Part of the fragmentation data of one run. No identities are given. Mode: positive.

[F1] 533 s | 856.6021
m/z:87.0476; intensity:763
m/z:117.0903; intensity:634
m/z:117.1160; intensity:473
m/z:135.1005; intensity:591
m/z:271.2583; intensity:440
m/z:283.2661; intensity:999
m/z:325.1528; intensity:419
m/z:533.3336; intensity:462
m/z:547.3629; intensity:483
m/z:853.5944; intensity:677

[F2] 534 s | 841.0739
m/z:87.0434; intensity:999
m/z:203.1276; intensity:485
m/z:261.1682; intensity:345
m/z:399.2328; intensity:338
m/z:417.2475; intensity:577
m/z:476.2982; intensity:331
m/z:515.3265; intensity:387
m/z:533.3227; intensity:415
m/z:837.6140; intensity:415
m/z:841.0786; intensity:331

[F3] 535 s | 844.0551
m/z:87.0413; intensity:214
m/z:145.0859; intensity:79
m/z:200.1232; intensity:92
m/z:203.1273; intensity:102
m/z:341.1942; intensity:110
m/z:417.2482; intensity:115
m/z:475.2909; intensity:113
m/z:841.5741; intensity:90
m/z:841.9195; intensity:73
m/z:844.0558; intensity:999

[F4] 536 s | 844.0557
m/z:87.0431; intensity:235
m/z:89.0486; intensity:76
m/z:203.1257; intensity:133
m/z:261.1676; intensity:80
m/z:341.1901; intensity:180
m/z:457.2751; intensity:70
m/z:475.2876; intensity:73
m/z:821.0635; intensity:84
m/z:841.5734; intensity:118
m/z:844.0563; intensity:999

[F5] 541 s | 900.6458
m/z:117.0899; intensity:525
m/z:175.1325; intensity:999
m/z:215.1526; intensity:569
m/z:233.1756; intensity:773
m/z:251.1560; intensity:416
m/z:291.2197; intensity:438
m/z:389.2497; intensity:467
m/z:563.3735; intensity:335
m/z:897.6819; intensity:583
m/z:898.6840; intensity:663

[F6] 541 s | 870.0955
m/z:87.0432; intensity:999
m/z:117.0934; intensity:204
m/z:175.1333; intensity:298
m/z:203.1253; intensity:363
m/z:279.1838; intensity:216
m/z:341.1922; intensity:269
m/z:359.2032; intensity:208
m/z:417.2453; intensity:253
m/z:867.6145; intensity:269
m/z:867.6666; intensity:232

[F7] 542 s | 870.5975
m/z:87.0430; intensity:999
m/z:200.1213; intensity:325
m/z:203.1280; intensity:871
m/z:204.1336; intensity:310
m/z:234.1790; intensity:325
m/z:261.1683; intensity:566
m/z:359.2068; intensity:315
m/z:417.2419; intensity:438
m/z:867.6014; intensity:330
m/z:867.6790; intensity:305

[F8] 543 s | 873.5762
m/z:87.0444; intensity:218
m/z:200.1227; intensity:127
m/z:203.1281; intensity:218
m/z:279.2037; intensity:111
m/z:475.2859; intensity:154
m/z:533.3251; intensity:107
m/z:870.6404; intensity:171
m/z:871.0863; intensity:123
m/z:871.6052; intensity:127
m/z:873.5745; intensity:999

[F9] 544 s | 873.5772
m/z:87.0437; intensity:349
m/z:159.1185; intensity:104
m/z:251.1182; intensity:110
m/z:295.9011; intensity:119
m/z:417.2453; intensity:209
m/z:587.3439; intensity:108
m/z:707.4586; intensity:108
m/z:870.0950; intensity:140
m/z:870.6171; intensity:133
m/z:873.5784; intensity:999

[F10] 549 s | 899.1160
m/z:87.0428; intensity:999
m/z:115.0753; intensity:496
m/z:117.0904; intensity:510
m/z:203.1279; intensity:657
m/z:227.1961; intensity:384
m/z:233.1726; intensity:496
m/z:261.1750; intensity:615
m/z:287.1824; intensity:615
m/z:359.1957; intensity:391
m/z:896.6656; intensity:608

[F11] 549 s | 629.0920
m/z:177.0928; intensity:103
m/z:295.8929; intensity:89
m/z:296.9050; intensity:89
m/z:342.7204; intensity:91
m/z:351.7338; intensity:116
m/z:371.2347; intensity:114
m/z:389.2497; intensity:124
m/z:437.3023; intensity:91
m/z:603.4214; intensity:145
m/z:629.0928; intensity:999

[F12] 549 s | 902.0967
m/z:87.0423; intensity:200
m/z:203.1245; intensity:121
m/z:261.1669; intensity:113
m/z:319.2073; intensity:65
m/z:417.2429; intensity:92
m/z:533.3275; intensity:118
m/z:898.6663; intensity:68
m/z:899.1252; intensity:68
m/z:899.6522; intensity:95
m/z:902.0948; intensity:999

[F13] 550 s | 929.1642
m/z:117.0895; intensity:458
m/z:157.1217; intensity:374
m/z:175.1328; intensity:900
m/z:203.1240; intensity:397
m/z:233.1736; intensity:999
m/z:371.2371; intensity:404
m/z:389.2495; intensity:343
m/z:564.3771; intensity:297
m/z:893.6260; intensity:320
m/z:927.6600; intensity:397

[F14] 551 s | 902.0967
m/z:87.0433; intensity:158
m/z:117.0896; intensity:71
m/z:200.1202; intensity:89
m/z:203.1275; intensity:142
m/z:261.1709; intensity:99
m/z:399.2393; intensity:70
m/z:899.6252; intensity:81
m/z:899.6974; intensity:88
m/z:900.1194; intensity:74
m/z:902.0994; intensity:999

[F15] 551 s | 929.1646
m/z:117.0914; intensity:569
m/z:175.1323; intensity:452
m/z:186.1193; intensity:343
m/z:233.1758; intensity:999
m/z:267.1511; intensity:292
m/z:291.2136; intensity:387
m/z:389.1423; intensity:306
m/z:615.4467; intensity:299
m/z:925.6846; intensity:299
m/z:927.6198; intensity:357

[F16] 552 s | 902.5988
m/z:203.1268; intensity:170
m/z:233.0358; intensity:170
m/z:342.2052; intensity:148
m/z:765.4892; intensity:150
m/z:881.5904; intensity:148
m/z:899.1395; intensity:284
m/z:899.6171; intensity:158
m/z:900.1122; intensity:141
m/z:900.6349; intensity:143
m/z:902.5994; intensity:999

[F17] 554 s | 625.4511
m/z:175.1326; intensity:107
m/z:289.9502; intensity:112
m/z:331.9553; intensity:112
m/z:445.2758; intensity:146
m/z:477.9954; intensity:134
m/z:540.0069; intensity:179
m/z:621.4337; intensity:151
m/z:621.9548; intensity:119
m/z:622.0308; intensity:999
m/z:623.0341; intensity:258

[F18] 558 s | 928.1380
m/z:87.0431; intensity:999
m/z:117.0907; intensity:273
m/z:145.0856; intensity:406
m/z:175.1325; intensity:330
m/z:203.1280; intensity:623
m/z:261.1712; intensity:703
m/z:262.1740; intensity:235
m/z:319.2094; intensity:292
m/z:417.2424; intensity:281
m/z:925.7126; intensity:463

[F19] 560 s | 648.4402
m/z:255.1604; intensity:177
m/z:283.2637; intensity:138
m/z:295.8887; intensity:127
m/z:313.2051; intensity:158
m/z:389.2435; intensity:118
m/z:429.2762; intensity:160
m/z:447.2916; intensity:143
m/z:619.3853; intensity:124
m/z:632.4283; intensity:180
m/z:648.4371; intensity:999

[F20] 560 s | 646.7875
m/z:117.0887; intensity:605
m/z:234.1830; intensity:373
m/z:313.1962; intensity:999
m/z:371.2340; intensity:787
m/z:389.2535; intensity:504
m/z:429.2881; intensity:394
m/z:447.2896; intensity:726
m/z:487.3087; intensity:555
m/z:505.3308; intensity:474
m/z:583.3970; intensity:484

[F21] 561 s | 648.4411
m/z:175.1320; intensity:113
m/z:242.8465; intensity:115
m/z:273.1835; intensity:152
m/z:291.2228; intensity:100
m/z:313.2030; intensity:103
m/z:389.2479; intensity:122
m/z:505.3376; intensity:145
m/z:546.3659; intensity:105
m/z:603.4052; intensity:110
m/z:648.4398; intensity:999

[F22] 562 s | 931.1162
m/z:87.0436; intensity:100
m/z:203.1272; intensity:248
m/z:261.1708; intensity:97
m/z:341.1953; intensity:105
m/z:417.2404; intensity:98
m/z:533.3307; intensity:109
m/z:615.4297; intensity:90
m/z:927.7306; intensity:93
m/z:929.1288; intensity:95
m/z:931.1179; intensity:999

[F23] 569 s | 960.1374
m/z:87.0437; intensity:358
m/z:200.1250; intensity:131
m/z:203.1263; intensity:316
m/z:319.2110; intensity:127
m/z:341.1971; intensity:140
m/z:417.2480; intensity:338
m/z:533.3221; intensity:122
m/z:957.6739; intensity:266
m/z:958.1665; intensity:268
m/z:960.1431; intensity:999

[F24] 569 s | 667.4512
m/z:117.0906; intensity:249
m/z:175.1289; intensity:216
m/z:226.9565; intensity:414
m/z:233.1734; intensity:272
m/z:429.2780; intensity:203
m/z:487.3290; intensity:221
m/z:621.4247; intensity:207
m/z:664.5461; intensity:331
m/z:665.5186; intensity:276
m/z:667.4554; intensity:999

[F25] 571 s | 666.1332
m/z:117.0896; intensity:999
m/z:175.1293; intensity:456
m/z:186.1364; intensity:456
m/z:233.1773; intensity:732
m/z:283.2677; intensity:422
m/z:331.2144; intensity:379
m/z:389.2520; intensity:491
m/z:390.2566; intensity:568
m/z:583.3969; intensity:586
m/z:663.5456; intensity:560

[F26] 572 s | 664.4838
m/z:117.0920; intensity:999
m/z:175.1346; intensity:542
m/z:177.0505; intensity:345
m/z:233.1705; intensity:589
m/z:313.2007; intensity:570
m/z:331.2024; intensity:486
m/z:371.2389; intensity:616
m/z:447.2952; intensity:589
m/z:467.2834; intensity:355
m/z:662.4623; intensity:448

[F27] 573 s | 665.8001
m/z:87.0436; intensity:400
m/z:117.0900; intensity:564
m/z:203.1224; intensity:350
m/z:233.1718; intensity:335
m/z:291.2165; intensity:428
m/z:368.9525; intensity:421
m/z:389.2526; intensity:392
m/z:429.2841; intensity:364
m/z:663.4715; intensity:378
m/z:663.5521; intensity:999

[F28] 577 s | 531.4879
m/z:122.9674; intensity:96
m/z:139.1487; intensity:98
m/z:154.1339; intensity:84
m/z:163.0002; intensity:121
m/z:195.9720; intensity:89
m/z:223.2156; intensity:84
m/z:297.0357; intensity:108
m/z:346.9105; intensity:89
m/z:368.9587; intensity:113
m/z:531.4859; intensity:999

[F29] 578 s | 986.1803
m/z:87.0430; intensity:999
m/z:117.0900; intensity:386
m/z:157.1212; intensity:538
m/z:175.1328; intensity:339
m/z:203.1267; intensity:888
m/z:261.1683; intensity:397
m/z:317.2080; intensity:286
m/z:417.2488; intensity:304
m/z:983.7375; intensity:397
m/z:986.1714; intensity:520

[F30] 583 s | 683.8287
m/z:87.0424; intensity:999
m/z:117.0927; intensity:729
m/z:233.1776; intensity:460
m/z:244.1672; intensity:373
m/z:255.1553; intensity:389
m/z:438.7864; intensity:404
m/z:447.2976; intensity:380
m/z:627.4153; intensity:357
m/z:680.4500; intensity:357
m/z:681.5688; intensity:523

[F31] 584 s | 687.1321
m/z:117.0920; intensity:147
m/z:233.1724; intensity:113
m/z:256.1576; intensity:89
m/z:302.2030; intensity:82
m/z:389.2492; intensity:109
m/z:487.3179; intensity:111
m/z:621.4233; intensity:129
m/z:684.4368; intensity:75
m/z:685.4372; intensity:184
m/z:687.1359; intensity:999

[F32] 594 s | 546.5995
m/z:90.9758; intensity:69
m/z:193.1985; intensity:67
m/z:195.9782; intensity:82
m/z:217.9541; intensity:128
m/z:285.9760; intensity:65
m/z:296.3331; intensity:135
m/z:298.3461; intensity:357
m/z:385.8614; intensity:86
m/z:544.5871; intensity:95
m/z:546.5968; intensity:999

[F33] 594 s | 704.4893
m/z:117.0924; intensity:827
m/z:120.9880; intensity:448
m/z:175.1348; intensity:999
m/z:195.9718; intensity:436
m/z:233.1791; intensity:574
m/z:371.2378; intensity:701
m/z:389.2513; intensity:471
m/z:438.8243; intensity:494
m/z:447.2988; intensity:643
m/z:661.4455; intensity:666

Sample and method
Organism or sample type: Homo sapiens
Mass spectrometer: maXis
Sample: method: reverse phase C18, ESI positive, maXis Impact HD; clinical group: transplant recipients, chronic illness; extract: methanol 100%; treatment: immunosuppressant therapy after organ transplant; material: axilla skin swab; side: Right; time: lab visit
Study: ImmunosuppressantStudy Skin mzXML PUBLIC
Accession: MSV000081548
